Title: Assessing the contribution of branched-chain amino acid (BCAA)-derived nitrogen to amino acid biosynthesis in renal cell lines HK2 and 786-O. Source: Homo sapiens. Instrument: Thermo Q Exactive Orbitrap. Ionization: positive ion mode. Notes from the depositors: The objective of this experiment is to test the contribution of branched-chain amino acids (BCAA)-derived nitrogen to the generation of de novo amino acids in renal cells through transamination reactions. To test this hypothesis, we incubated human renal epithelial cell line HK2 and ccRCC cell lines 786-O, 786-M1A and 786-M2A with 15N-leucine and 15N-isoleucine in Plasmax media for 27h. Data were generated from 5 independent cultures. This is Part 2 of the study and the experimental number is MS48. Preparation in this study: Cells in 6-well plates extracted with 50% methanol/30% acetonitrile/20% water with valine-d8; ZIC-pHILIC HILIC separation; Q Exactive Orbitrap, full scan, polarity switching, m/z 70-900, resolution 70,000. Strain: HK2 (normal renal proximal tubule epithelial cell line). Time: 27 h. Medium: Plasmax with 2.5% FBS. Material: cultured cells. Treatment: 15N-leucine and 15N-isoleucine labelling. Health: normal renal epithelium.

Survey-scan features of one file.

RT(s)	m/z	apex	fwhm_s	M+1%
200	83.060	2.1e6	10	-
204	218.138	4.0e7	14	10
205	114.066	2.0e8	14	5
205	136.048	7.4e6	17	5
206	227.124	1.4e7	11	8
206	115.063	2.1e6	13	4
206	249.106	1.6e6	12	11
212	124.086	2.1e6	13	-
212	84.044	1.2e6	6	-
213	210.133	3.3e6	14	8
213	83.060	2.5e6	14	-
213	101.071	2.2e6	74	-
213	114.091	2.2e6	14	-
213	111.116	1.3e6	40	-
213	100.112	1.3e6	46	10
214	167.089	2.9e6	5	5
215	189.073	2.9e6	14	8
215	121.084	1.2e6	6	-
215	84.044	1.2e6	21	-
217	103.054	1.3e6	6	-
218	166.086	4.5e7	14	10
219	120.080	1.8e7	13	-
219	194.084	3.8e6	31	9
221	103.054	1.3e6	8	9
222	124.087	2.0e6	27	-
227	114.091	2.1e6	32	-
231	104.070	5.2e6	80	-
239	84.044	1.2e6	9	-
244	83.060	2.2e6	15	-
244	86.096	1.3e6	6	-
245	87.093	1.5e6	4	-
247	104.070	4.1e6	11	-
250	132.101	2.6e7	18	6
251	133.098	2.9e7	15	6
251	87.093	2.7e6	15	-
251	83.060	2.2e6	11	-
253	162.075	1.1e7	6	9
254	204.132	2.0e6	19	-
255	130.049	1.7e6	15	-
256	204.122	2.9e8	20	10
258	163.072	2.3e6	17	7
259	118.086	3.2e8	8	-
259	204.112	2.2e6	18	-
262	84.044	1.4e6	27	-
264	118.120	1.2e6	10	-
265	118.082	4.8e6	17	-
265	118.081	4.6e6	10	-
265	104.070	4.0e6	6	-
265	118.099	2.6e6	18	-
265	83.060	2.3e6	10	-
265	118.121	1.5e6	15	-
267	257.146	1.4e6	13	14
268	118.086	6.2e8	15	5
268	119.089	3.4e7	13	2
268	235.164	2.7e6	10	13
268	101.071	1.8e6	29	-
269	124.086	2.1e6	37	-
270	133.105	1.5e6	16	10
270	118.074	1.4e6	10	-
273	86.096	3.3e6	21	-
275	132.101	2.5e7	18	-
282	248.148	7.2e6	22	12
283	133.031	3.2e6	8	6
283	83.060	2.4e6	72	-
286	150.058	1.3e7	20	5
293	104.070	5.5e6	32	-
293	114.091	2.2e6	35	-
293	124.087	2.0e6	14	-
293	111.116	1.2e6	43	-
293	84.044	1.2e6	18	-
303	104.070	5.8e6	58	5
304	205.096	3.4e7	19	12
304	234.076	4.6e6	62	7
305	188.070	2.3e7	19	12
307	124.087	2.0e6	23	-
308	159.091	2.1e6	14	9
318	144.982	9.3e6	84	-
318	124.087	2.2e6	24	-
323	142.159	1.7e7	19	10
332	111.066	1.9e6	127	-
332	111.116	1.3e6	73	-
332	143.162	1.2e6	10	-
334	114.091	2.1e6	36	-
337	128.143	1.6e6	19	-
339	101.071	1.7e6	120	-
340	80.131	4.9e6	6	-
341	144.982	8.9e6	14	-
341	171.112	7.1e6	249	10
341	146.980	4.0e6	94	-
345	119.083	2.9e6	10	6
348	118.086	2.8e7	23	6
349	142.159	2.2e6	26	-
349	130.159	1.9e6	11	-
350	125.130	2.0e6	13	-
350	167.162	1.4e6	22	8
351	126.136	7.5e7	20	6
351	80.131	9.2e6	13	6
351	364.267	1.6e6	16	20
351	84.044	1.2e6	27	-
353	190.107	3.0e6	100	10
353	124.087	2.1e6	18	-
354	194.084	7.7e6	73	-
358	170.092	4.7e6	23	7
359	130.159	2.4e6	19	9
360	124.086	2.3e6	8	-
362	116.065	2.1e6	19	-
363	116.057	1.6e6	5	-
363	116.064	1.2e6	6	-
364	117.073	1.9e7	5	-
368	116.066	4.8e6	15	-
373	116.058	3.9e6	7	-
373	116.081	2.1e6	24	11
374	116.035	1.8e6	11	-
374	116.054	1.2e6	21	-
375	116.066	5.7e6	15	-
375	116.083	4.0e6	29	6
375	116.057	3.5e6	10	9
375	116.077	1.8e6	23	15
377	231.133	2.3e6	20	-
377	116.104	2.1e6	16	-
378	117.067	5.4e7	29	6
378	83.060	2.8e6	89	-
378	116.060	2.8e6	9	11
378	354.201	1.5e6	33	19
380	84.044	1.6e6	99	-
382	116.070	8.6e8	26	0
382	117.073	4.9e7	26	2
382	327.157	6.4e6	26	-
382	157.097	4.6e6	29	11
382	194.047	1.7e6	23	-
382	160.034	1.4e6	24	-
384	116.084	2.8e6	20	-
385	116.076	2.4e6	29	-
385	138.052	2.0e6	24	-
387	116.086	1.4e6	24	-
395	104.070	2.1e6	5	4
418	162.112	3.6e8	9	-
421	336.052	2.0e6	40	-
421	100.112	1.5e6	13	-
422	285.046	1.4e6	39	-
424	719.054	4.3e6	37	8
424	446.052	3.6e6	37	-
424	162.104	3.6e6	11	-
424	162.102	1.6e6	13	-
426	497.058	3.3e6	37	8
426	393.049	1.4e6	37	-
427	340.046	3.1e6	39	-
427	448.049	2.2e6	38	-
427	342.043	1.3e6	40	-
428	713.063	2.2e7	38	9
428	711.066	1.9e7	37	9
428	709.069	9.4e6	39	9
428	501.052	3.3e6	37	-
428	444.055	3.2e6	38	-
428	503.049	1.6e6	33	-
428	721.052	1.5e6	34	-
428	607.058	1.4e6	28	22
429	717.057	1.0e7	39	7
429	499.055	4.1e6	37	-
429	338.049	3.8e6	40	-
429	391.052	1.6e6	35	-
429	552.058	1.5e6	24	-
429	605.061	1.4e6	33	-
429	554.055	1.3e6	29	57
429	553.056	1.3e6	24	-
431	162.112	6.5e8	13	-
431	707.072	2.3e6	37	-
432	442.058	1.4e6	37	-
433	162.121	3.6e6	18	-
433	162.089	3.0e6	13	9
433	162.123	2.1e6	15	-
436	182.080	3.4e7	6	9
436	162.105	5.9e6	23	-
436	162.117	3.8e6	29	-
436	104.070	3.1e6	5	-
436	162.134	3.1e6	6	8
436	102.091	1.6e6	18	-
436	162.127	1.3e6	15	-
437	136.075	6.4e6	7	9
437	171.112	4.0e6	23	-
437	117.067	2.1e6	6	-
438	162.112	7.8e8	14	8
438	165.054	6.1e6	10	10
438	123.043	1.9e6	10	6
439	116.070	3.8e7	19	6
439	163.109	3.1e6	25	-
439	170.092	1.3e6	16	-
441	162.169	1.4e6	14	-
442	239.138	5.6e6	123	15
443	162.092	3.2e6	20	-
443	102.091	1.2e6	11	-
444	146.117	2.1e6	11	-
444	124.086	2.1e6	44	-
447	101.071	1.7e6	19	-
447	111.116	1.2e6	23	-
450	146.117	2.2e6	14	9
452	171.112	6.6e6	15	-
464	104.070	1.5e7	16	-
465	141.113	1.4e6	33	-
466	83.060	2.1e6	15	-
467	104.070	2.1e7	16	4
467	114.091	2.3e6	84	-
467	101.071	1.8e6	8	-
467	84.044	1.2e6	20	-
469	205.067	1.6e7	24	6
470	124.086	2.1e6	34	-
470	198.088	1.5e6	20	8
470	100.112	1.4e6	18	-
471	83.060	2.1e6	56	-
475	166.053	1.3e6	20	7
476	101.071	1.9e6	48	-
483	111.116	1.3e6	32	-
485	247.057	2.0e6	19	-
490	124.086	1.9e6	42	-
493	141.113	1.4e6	56	-
494	100.112	1.4e6	9	-
495	84.044	1.2e6	28	-
498	111.116	1.4e6	33	-
501	104.070	7.6e6	6	-
502	116.070	2.9e6	9	-
507	104.070	7.5e6	5	-
521	116.070	1.2e6	11	-
522	111.066	2.2e6	109	-
522	203.052	1.4e6	34	-
523	100.112	1.5e6	25	-
528	104.070	9.4e6	20	-
528	102.055	8.5e6	8	-
528	100.112	1.7e6	13	-
531	83.060	2.1e6	25	-
532	120.065	5.9e7	19	0
532	84.044	1.2e6	6	-
533	234.076	3.3e7	34	7
533	194.084	1.1e7	43	8
533	121.068	2.7e6	19	2
535	212.094	7.1e7	39	7
535	250.050	1.9e6	35	-
535	124.086	1.6e6	10	-
540	104.070	9.7e6	11	-
541	126.021	3.1e7	18	2
541	124.086	1.7e6	8	-
541	148.003	1.4e6	20	-
542	167.048	2.5e6	16	5
550	171.112	1.1e7	110	8
550	190.107	5.8e6	123	-
550	216.066	3.0e6	38	-
550	349.116	2.5e6	28	-
550	114.091	2.2e6	29	-
550	133.068	1.6e6	5	-
551	90.055	4.3e6	4	-
554	132.065	4.2e7	9	6
554	111.066	2.1e6	9	-
554	141.113	1.5e6	107	-
555	91.052	2.9e6	5	-
556	133.080	1.4e7	5	-
559	133.073	9.2e6	5	-
560	110.071	5.6e6	15	7
560	178.058	1.8e6	14	-
561	132.076	1.7e9	6	-
564	132.057	2.0e6	6	-
565	132.116	2.8e6	9	-
566	343.163	5.5e6	24	13
568	132.076	2.9e9	17	4
568	90.055	9.1e7	16	4
568	133.073	2.9e7	14	5
568	263.145	2.8e7	14	9
568	91.052	8.6e6	14	-
568	114.066	7.9e6	11	-
568	154.058	3.5e6	21	-
568	83.060	2.9e6	63	-
568	325.152	2.5e6	20	-
568	84.044	2.0e6	45	-
568	136.047	1.8e6	20	-
569	285.127	2.1e6	14	-
570	132.061	1.2e7	10	-
570	416.196	1.4e6	7	-
571	132.081	1.8e7	23	-
571	132.035	5.8e6	20	-
571	104.107	3.9e6	9	-
571	132.067	3.6e6	18	-
571	132.119	3.1e6	22	-
573	132.092	8.4e6	20	-
574	132.080	1.3e7	18	-
574	389.178	1.2e7	15	12
574	411.160	3.1e6	15	-
574	542.229	2.5e6	12	-
575	668.261	2.0e6	9	-
575	515.211	1.5e6	10	-
576	124.086	2.0e6	69	-
576	290.133	1.9e6	15	-
577	258.109	4.5e8	19	9
577	132.084	6.9e6	19	-
577	104.107	5.5e6	14	-
577	284.105	3.8e6	16	8
577	132.086	3.1e6	21	-
577	262.102	1.5e6	12	-
577	361.086	1.5e6	20	-
579	537.193	1.2e7	12	18
579	362.082	5.9e6	19	-
579	132.033	2.1e6	7	-
579	259.106	1.5e6	16	-
580	280.091	3.6e7	18	9
580	258.064	1.3e6	11	-
581	491.178	3.4e6	14	15
581	296.065	1.7e6	20	-
582	258.068	1.3e6	13	-
584	129.066	4.8e6	15	-
588	100.112	2.6e6	59	-
589	110.071	9.0e6	30	6
590	156.076	6.4e7	30	6
590	90.055	8.4e6	9	-
591	133.080	1.8e7	5	-
594	178.058	1.9e6	27	-
596	133.073	3.1e6	19	-
596	349.116	2.1e6	52	-
598	157.080	2.9e6	10	-
598	148.073	2.5e6	5	-
600	131.047	2.2e6	6	-
600	84.044	1.8e6	8	-
601	90.055	4.2e6	8	-
604	101.071	2.9e6	93	7
604	114.091	2.2e6	98	-
605	147.076	8.8e7	14	0
605	130.050	6.0e7	14	6
605	148.073	6.5e6	13	6
605	169.058	6.1e6	15	5
605	148.079	4.9e6	15	2
605	171.076	4.9e6	14	8
605	131.047	3.3e6	10	-
607	104.070	8.2e6	25	-
607	131.053	3.4e6	14	-
607	100.112	2.7e6	13	-
608	133.060	3.6e6	9	5
609	116.070	6.6e6	5	-
609	162.112	6.3e6	5	-
609	118.086	1.5e6	5	-
612	155.042	1.2e6	16	-
613	104.070	1.2e7	6	-
613	100.112	2.6e6	5	-
614	90.055	9.9e6	10	-
617	133.060	1.9e6	6	-
617	83.060	1.7e6	6	7
617	124.087	1.5e6	67	10
618	90.055	1.2e7	14	4
618	111.066	1.8e6	19	-
618	233.914	1.2e6	49	17
620	104.070	2.0e7	8	5
620	87.044	1.8e6	15	-
622	86.060	2.1e6	20	5
623	144.982	1.1e7	53	5
623	100.112	2.9e6	10	-
624	234.076	2.0e7	9	8
624	250.050	2.6e6	8	7
624	280.091	2.5e6	6	9
624	118.086	1.9e6	5	-
624	445.163	1.5e6	6	13
624	106.049	1.2e6	5	-
624	666.129	1.2e6	11	40
625	83.060	1.9e6	33	-
625	101.071	1.7e6	29	-
625	315.157	1.4e6	10	16
627	541.159	1.8e6	7	29
627	76.039	1.6e6	6	-
627	102.054	1.4e6	4	-
628	170.057	5.7e6	39	-
628	190.107	4.8e6	239	-
628	118.086	2.6e6	7	-
629	519.177	5.3e6	13	28
629	131.053	2.3e6	5	-
630	308.090	3.2e8	14	-
630	311.082	2.7e6	10	18
630	150.060	2.7e6	5	-
630	310.094	1.9e6	13	-
630	637.154	1.5e6	11	58
632	309.087	5.9e7	13	-
632	330.071	2.2e7	18	6
632	179.048	3.6e6	14	7
632	615.172	2.1e6	10	56
633	310.084	1.2e7	13	13
633	106.049	5.7e6	11	5
633	103.052	3.9e6	6	-
633	233.058	1.5e6	14	8
633	308.104	1.5e6	14	-
634	309.093	1.8e7	15	-
634	331.067	4.0e6	18	-
635	190.070	1.4e6	14	-
637	148.060	5.4e8	14	6
637	130.049	1.4e8	13	6
637	149.057	1.3e8	14	6
637	131.046	3.3e7	13	4
637	102.055	2.2e7	13	4
637	171.076	8.4e6	16	9
637	103.052	4.8e6	9	-
637	85.041	2.7e6	13	-
637	346.046	1.9e6	18	-
639	84.044	1.4e7	14	5
639	148.055	3.0e6	6	-
639	148.043	2.0e6	5	-
639	172.073	1.8e6	15	-
639	148.079	1.8e6	13	-
639	131.033	1.6e6	6	-
